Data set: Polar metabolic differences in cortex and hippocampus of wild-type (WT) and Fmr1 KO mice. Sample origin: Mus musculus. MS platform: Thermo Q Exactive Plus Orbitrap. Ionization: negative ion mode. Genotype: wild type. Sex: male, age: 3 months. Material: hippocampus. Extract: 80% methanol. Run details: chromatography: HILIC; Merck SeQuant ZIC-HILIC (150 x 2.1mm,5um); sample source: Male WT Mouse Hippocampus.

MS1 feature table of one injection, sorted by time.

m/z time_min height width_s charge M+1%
488.059 9.50 1.5e5 16 1 15
146.024 9.50 1.0e5 40 - -
170.996 9.50 9.4e4 23 - -
96.976 9.50 8.2e4 4 - -
577.059 9.50 6.4e4 17 1 17
141.008 9.50 6.2e4 16 - -
388.065 9.50 5.8e4 9 - -
83.012 9.50 5.4e4 30 - -
164.071 9.50 4.6e4 22 - -
188.100 9.50 4.6e4 9 - -
199.133 9.50 4.2e4 23 - -
116.034 9.50 4.2e4 9 - -
459.031 9.50 8.5e4 13 - -
257.114 9.50 4.9e4 19 - -
447.021 9.50 4.2e4 14 - -
121.028 9.52 3.5e5 51 - -
173.015 9.52 1.8e5 16 - -
78.954 9.52 9.4e4 6 - -
357.948 9.52 7.8e4 17 - -
91.039 9.52 5.4e4 27 - -
239.993 9.52 5.3e4 10 - -
686.123 9.52 4.2e4 24 1 26
97.149 9.52 4.2e4 7 - -
396.115 9.52 4.2e4 20 - -
254.053 9.52 4.2e4 4 - -
267.073 9.53 1.1e5 20 1 23
145.013 9.55 3.8e5 22 - -
240.018 9.55 3.2e5 13 - -
209.030 9.55 3.0e5 26 - -
574.962 9.55 8.7e4 11 - -
78.981 9.55 8.0e4 9 - -
500.931 9.55 7.5e4 14 - -
231.016 9.55 6.8e4 10 - -
269.091 9.55 5.6e4 19 - -
463.064 9.55 4.4e4 14 - -
297.956 9.55 8.2e4 14 - -
382.136 9.55 4.1e4 19 - -
96.964 9.57 2.9e5 19 - -
298.024 9.57 2.8e5 17 1 11
259.971 9.57 1.7e5 15 - -
